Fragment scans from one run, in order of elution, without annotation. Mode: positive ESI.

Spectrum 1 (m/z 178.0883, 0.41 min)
m/z	135.0287	152.0551	153.0388	110.0323	136.0311	132.0804	133.0510	134.0566	160.0690	178.0855
Abund	100.0	68.5	23.0	17.2	8.2	7.2	6.3	5.0	3.8	3.7

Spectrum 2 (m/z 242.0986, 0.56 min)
m/z	148.0737	242.0998	121.0634	149.0780	130.0635	133.0509	120.0789	240.0992	91.0517	197.1294
Abund	100.0	19.7	17.3	15.8	15.5	14.9	9.2	9.1	6.9	5.5

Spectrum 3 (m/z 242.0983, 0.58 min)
m/z	148.0748	121.0641	130.0641	133.0517	149.0772	103.0534	166.0838	120.0804	141.1006	131.0476
Abund	100.0	17.5	13.8	10.3	8.2	4.7	4.1	3.8	3.5	2.6

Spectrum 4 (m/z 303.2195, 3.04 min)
m/z	220.0668	169.0443	238.0771	139.0338	127.0342	151.0339	141.0493	121.0431	200.0599	141.0125
Abund	100.0	92.3	55.4	31.5	28.8	24.8	24.2	18.2	10.7	6.1

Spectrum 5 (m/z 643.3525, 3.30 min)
m/z	643.3528	613.3599	564.2100	507.2476	116.0703	602.0246
Abund	100.0	8.1	5.4	5.2	4.9	4.8

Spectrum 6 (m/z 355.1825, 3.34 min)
m/z	355.1829	150.0874	180.1031	235.0741
Abund	100.0	74.2	70.5	59.1

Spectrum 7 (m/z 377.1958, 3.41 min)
m/z	377.1963	180.1008	374.6844	375.1897	86.0953	177.1116	158.1169	89.0563	186.1028	151.0424
Abund	100.0	38.8	18.5	15.9	14.8	11.0	9.8	9.5	8.7	8.6

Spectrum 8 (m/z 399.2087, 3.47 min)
m/z	399.2078	396.6989	396.1998	349.1871	189.0409	393.2097	361.1782	263.0797	343.0783	355.0837
Abund	100.0	15.9	14.4	7.1	7.0	5.7	5.2	4.5	4.0	3.7

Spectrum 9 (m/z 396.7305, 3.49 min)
m/z	133.0838	349.1775	263.0741	361.1868	317.1586	255.1134	163.0253	350.1860	393.2083	180.0987
Abund	100.0	95.9	77.9	72.1	65.7	64.5	64.0	61.6	57.5	56.4

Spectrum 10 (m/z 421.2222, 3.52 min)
m/z	421.2214	418.7145	418.2141	405.2077	349.1831	393.2088	305.1570	419.2171	89.0589	233.0674
Abund	100.0	13.0	8.3	6.4	5.7	4.3	4.1	3.6	3.6	3.3

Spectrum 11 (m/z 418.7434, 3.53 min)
m/z	89.0588	393.2064	349.1826	396.1995	361.1804	405.2096	396.7022	305.1599	233.0690	180.0989
Abund	100.0	81.9	79.9	69.1	59.7	53.3	44.6	37.2	35.6	33.2

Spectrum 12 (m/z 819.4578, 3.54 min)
m/z	819.4574	819.3068
Abund	100.0	0.8

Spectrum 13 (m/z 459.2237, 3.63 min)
m/z	180.1007	303.1685	181.1041	124.0734	157.0604	290.1009	244.0954	304.1736	393.2089	440.2249
Abund	100.0	18.9	12.0	9.2	8.2	7.2	5.8	4.7	3.2	2.9

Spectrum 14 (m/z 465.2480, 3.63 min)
m/z	465.2476	462.2389	462.7415	393.2082	463.2428	449.2336	305.1550	437.2336	349.1844	405.2094
Abund	100.0	12.5	8.1	2.8	2.7	2.7	2.7	2.6	2.2	2.2

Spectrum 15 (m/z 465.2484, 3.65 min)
m/z	465.2484	462.2400	462.7435	437.2322	393.2080	463.2409	349.1810	133.0851	405.2060	449.2386
Abund	100.0	11.7	7.4	3.6	3.4	3.0	2.6	2.5	2.5	2.3

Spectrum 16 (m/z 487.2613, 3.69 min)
m/z	487.2612	484.2531	484.7527	437.2354	485.2558	449.2344	349.1809	393.2089	89.0591	405.2079
Abund	100.0	9.8	5.7	2.3	2.2	1.9	1.9	1.8	1.5	1.3

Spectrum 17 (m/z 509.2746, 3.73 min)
m/z	509.2741	506.2651	506.7675	272.0573	393.2090	89.0589	481.2600	437.2344	507.2685	133.0840
Abund	100.0	8.2	5.2	3.0	2.2	2.1	1.7	1.5	1.5	1.5

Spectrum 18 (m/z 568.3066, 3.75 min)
m/z	568.3048	172.0049	565.2939	180.0981	133.0844	266.1378	552.2349	287.1546	396.2262	89.0590
Abund	100.0	15.7	9.0	9.0	7.9	7.3	6.0	5.7	5.3	5.1

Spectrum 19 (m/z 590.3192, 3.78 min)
m/z	590.3192	587.3105	587.8161	588.3061	133.0843	129.1009	158.1152	180.1021	287.1388	472.3435
Abund	100.0	10.3	4.2	3.1	3.0	2.3	2.1	2.1	1.7	1.6

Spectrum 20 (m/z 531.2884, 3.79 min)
m/z	531.2877	528.2789	528.7821	529.2819	481.2592	393.2107	89.0590	437.2368	133.0843	349.1836
Abund	100.0	5.7	3.6	1.9	1.3	1.3	1.2	1.2	1.1	1.1

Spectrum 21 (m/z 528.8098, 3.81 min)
m/z	481.2576	437.2353	133.0832	393.2053	349.1812	449.2447	305.1591	367.1671	89.0589	525.2823
Abund	100.0	86.8	83.9	69.2	64.8	60.3	57.6	57.4	46.1	40.0

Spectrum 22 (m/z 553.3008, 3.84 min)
m/z	553.3008	156.0096	550.2933	536.2419	550.7932	266.1373	241.1000	518.2262	133.0852	437.2296
Abund	100.0	13.4	5.7	5.1	3.6	3.1	2.8	2.3	2.1	1.6

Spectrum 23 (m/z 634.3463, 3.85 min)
m/z	634.3454	631.3391	631.8358	89.0597	133.0842	632.3391	386.2042	349.1812	303.1300	180.1060
Abund	100.0	8.0	3.0	1.9	1.3	1.3	0.8	0.8	0.7	0.7

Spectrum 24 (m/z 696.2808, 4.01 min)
m/z	522.2231	390.1832	113.0583	390.2111	288.0552	540.2341	69.0333	523.2303	272.0569	391.1853
Abund	100.0	76.1	63.7	48.4	42.1	35.2	30.9	25.6	24.3	23.3

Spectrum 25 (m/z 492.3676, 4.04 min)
m/z	474.3578	475.3642	184.0706	156.0091	128.0691	256.0640	476.3635	336.1324	344.1656	146.0938
Abund	100.0	49.0	34.7	27.8	12.8	10.0	8.8	7.5	6.5	6.1

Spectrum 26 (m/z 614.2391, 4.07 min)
m/z	263.1737	365.1465	490.2307	172.0048	366.1516	491.2381	261.1576	264.1771	325.1515	492.2427
Abund	100.0	81.0	35.8	33.3	28.6	22.1	17.3	14.8	14.3	13.9

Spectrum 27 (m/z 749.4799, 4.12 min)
m/z	591.3853	749.4796	592.3893	573.3749	434.3098	83.0480	127.0740	593.3922	416.3004	574.3785
Abund	100.0	55.3	33.2	20.1	11.3	9.5	7.9	7.4	7.3	7.0

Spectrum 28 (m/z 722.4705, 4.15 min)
m/z	564.3753	722.4721	565.3808	546.3600	592.4088	434.3118	83.0463	417.3055	416.3043	156.0117
Abund	100.0	60.6	32.8	22.7	11.1	10.8	9.8	9.7	9.0	8.7

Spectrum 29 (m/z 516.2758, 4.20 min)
m/z	516.2763	396.3262	397.3293	398.3377	180.1019	436.3203	368.1687	166.0851	397.2896	434.3157
Abund	100.0	28.8	11.3	3.0	2.2	1.7	1.4	1.4	1.3	1.2

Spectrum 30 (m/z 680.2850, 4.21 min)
m/z	390.1834	113.0582	408.1942	506.2321	278.1618	488.2191	234.1709	391.1860	69.0326	279.1673
Abund	100.0	61.5	35.2	31.0	22.5	20.4	18.8	17.8	17.1	14.9

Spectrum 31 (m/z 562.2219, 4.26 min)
m/z	393.2379	202.1578	320.1485	172.0053	375.2256	394.2425	208.0954	156.0090	203.1619	520.2485
Abund	100.0	58.8	46.6	21.5	19.0	18.5	10.3	10.2	7.2	6.7

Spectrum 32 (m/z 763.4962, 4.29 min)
m/z	605.4020	763.4953	606.4049	587.3903	434.3095	172.0955	83.0485	113.0585	127.0741	607.4099
Abund	100.0	58.8	34.7	18.7	11.3	11.3	9.6	9.0	7.4	7.1

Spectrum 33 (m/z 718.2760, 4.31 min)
m/z	562.2340	113.0586	262.0803	563.2374	718.2672	326.0431	152.0692	564.2324	237.1955	69.0336
Abund	100.0	39.0	33.2	32.6	29.0	28.9	22.9	11.0	10.8	10.4

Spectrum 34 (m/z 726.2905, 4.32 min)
m/z	392.1997	113.0579	156.0105	241.0992	408.1932	393.2007	263.1731	69.0326	237.1936	165.0547
Abund	100.0	29.3	21.8	19.5	17.5	16.7	7.9	7.6	7.6	7.3

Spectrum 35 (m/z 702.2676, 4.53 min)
m/z	702.2668	612.2373	546.2272	613.2372	339.1676	140.0661	313.1482	547.2242	456.1924	229.0569
Abund	100.0	5.8	2.4	2.0	1.8	1.8	1.3	1.1	1.1	1.1

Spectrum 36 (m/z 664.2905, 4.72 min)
m/z	392.1992	113.0584	508.2480	156.0101	272.0575	490.2372	393.2036	69.0330	241.1002	254.0470
Abund	100.0	58.2	48.4	40.3	38.2	35.0	25.6	24.2	23.4	22.3

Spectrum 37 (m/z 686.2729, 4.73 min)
m/z	686.2721	596.2460	530.2288	683.2656	556.2097	683.7670	597.2471	684.2595	343.1655	371.1552
Abund	100.0	4.6	2.9	2.5	2.3	2.2	1.3	1.0	0.8	0.7

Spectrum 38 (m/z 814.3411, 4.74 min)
m/z	814.3398	756.2975	757.3000	628.2566	629.2602	758.3015	641.2899	442.1510	642.2922	630.2623
Abund	100.0	29.3	14.1	12.2	5.5	5.3	3.6	1.9	1.8	1.8

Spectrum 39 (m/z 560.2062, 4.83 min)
m/z	156.0102	245.1638	202.1577	261.1589	108.0431	129.0688	241.0996	218.1524	263.1738	142.9367
Abund	100.0	24.1	16.1	13.2	11.1	9.5	9.2	9.1	7.3	6.1

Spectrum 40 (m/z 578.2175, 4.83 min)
m/z	389.2063	202.1579	390.2088	371.1928	172.0037	316.1190	156.0107	89.0575	180.0998	133.0866
Abund	100.0	27.2	18.7	13.8	11.1	9.2	8.8	8.6	7.6	7.6

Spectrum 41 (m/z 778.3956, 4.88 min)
m/z	590.2966	591.2999	608.3063	609.3149	448.2567	592.3029	606.2742	778.3910	776.3845	102.0667
Abund	100.0	34.4	24.6	13.0	11.4	10.9	7.6	6.9	6.1	4.6

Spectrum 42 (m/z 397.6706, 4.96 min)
m/z	98.0044	155.0258	138.0370	268.1096	250.0991	169.0766	195.0561	156.0491	187.0879	252.1728
Abund	100.0	35.1	19.9	18.6	16.0	14.4	13.8	13.6	10.4	10.2

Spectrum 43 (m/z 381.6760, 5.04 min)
m/z	98.0046	127.0487	116.0152	140.0503	214.1170	131.0839	100.0746	197.0885	361.1915	117.0695
Abund	100.0	67.6	38.8	36.2	28.9	28.8	21.2	20.2	18.4	16.4

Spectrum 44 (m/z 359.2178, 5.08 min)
m/z	359.2175	138.0342
Abund	100.0	4.2

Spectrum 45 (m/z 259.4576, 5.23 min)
m/z	140.0514	116.0152	98.0043	127.0486	159.0211	91.0541	117.0682	171.0921	129.0683	141.0547
Abund	100.0	53.8	35.5	17.7	16.9	16.0	13.1	11.2	9.3	8.4

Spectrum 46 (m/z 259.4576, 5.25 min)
m/z	116.0154	140.0512	98.0053	91.0530	127.0494	159.0213	171.0926	141.0553	99.0110	117.0679
Abund	100.0	92.1	43.1	27.1	24.0	22.0	17.5	11.7	11.3	10.7

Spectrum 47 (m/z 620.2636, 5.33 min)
m/z	540.0059	315.1666	202.0823	477.9883	558.0157	393.9720	455.9865	415.9727	327.1658	475.9920
Abund	100.0	56.6	36.7	36.4	29.6	19.9	18.2	16.7	15.8	14.5

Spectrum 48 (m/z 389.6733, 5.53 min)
m/z	98.0041	140.0519	197.0726	171.0918	252.1150	252.1734	141.0561	127.0499	355.2644	131.0863
Abund	100.0	89.9	67.6	34.8	24.3	14.7	14.6	12.4	10.1	7.6

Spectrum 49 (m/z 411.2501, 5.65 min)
m/z	411.2513	395.2916	397.3090	197.1306	145.1015	159.1162	98.0051	171.1141	173.1351	177.1625
Abund	100.0	5.3	3.6	3.4	2.7	2.3	2.2	2.0	2.0	1.9

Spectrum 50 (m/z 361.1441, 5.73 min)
m/z	140.0509	98.0051	171.0931	252.1738	197.0737	131.0846	117.0684	141.0544	160.1106	91.0529
Abund	100.0	41.9	19.6	14.8	11.6	9.7	5.7	4.6	4.5	4.5

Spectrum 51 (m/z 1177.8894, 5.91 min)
m/z	357.2785	358.2818	375.2888	785.5938	786.5971	339.2680	376.2922	359.2847	767.5835	787.6016
Abund	100.0	30.3	20.9	15.9	8.6	6.9	5.3	3.7	3.1	2.4

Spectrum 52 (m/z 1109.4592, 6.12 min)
m/z	392.2002	418.1805	245.1631	562.2194	393.2068	156.0105	419.1808	241.0987	563.2273	261.1593
Abund	100.0	47.7	46.9	40.6	28.9	25.1	17.2	15.9	12.6	12.6

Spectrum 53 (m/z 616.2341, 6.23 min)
m/z	540.0084	616.2349	477.9872	475.9932	393.9681	455.9938	457.9841	529.6990	558.0074	551.2019
Abund	100.0	97.0	37.1	35.6	31.5	28.6	28.6	24.2	23.1	16.6

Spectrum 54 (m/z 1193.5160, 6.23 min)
m/z	464.2203	113.0582	490.2368	392.1976	418.2160	465.2216	620.2591	419.2196	466.2165	69.0318
Abund	100.0	64.6	54.9	45.5	43.4	30.0	17.8	11.6	10.9	10.3

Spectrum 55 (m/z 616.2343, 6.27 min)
m/z	540.0078	616.2355	558.0176	477.9891	551.7053	552.2048	164.9194	475.9925	455.9885	415.9703
Abund	100.0	74.5	36.6	31.8	30.5	20.9	20.8	19.5	18.2	16.3

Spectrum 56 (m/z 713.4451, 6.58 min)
m/z	713.4453
Abund	100.0

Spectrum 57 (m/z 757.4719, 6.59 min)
m/z	757.4723
Abund	100.0

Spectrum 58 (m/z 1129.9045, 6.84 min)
m/z	359.2938	360.2972	341.2833	323.2722	195.1366	342.2870	361.3006	209.1527	163.1471	169.1214
Abund	100.0	26.2	14.1	4.8	3.6	3.5	3.4	3.0	2.9	2.9

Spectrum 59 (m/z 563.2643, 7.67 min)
m/z	563.2661	561.4125	504.2505
Abund	100.0	6.5	6.2

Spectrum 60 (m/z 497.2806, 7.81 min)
m/z	497.2763	441.2158
Abund	100.0	31.9

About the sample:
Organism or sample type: Homo sapiens
Acquired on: maXis
Preparation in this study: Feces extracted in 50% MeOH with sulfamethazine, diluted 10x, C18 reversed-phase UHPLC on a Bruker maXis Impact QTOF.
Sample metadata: extract: 50% methanol; treatment: no buffer; material: feces; method: C18 RP-UHPLC, Bruker maXis Impact; clinical group: HIV infection with opioid and methamphetamine addiction
Title: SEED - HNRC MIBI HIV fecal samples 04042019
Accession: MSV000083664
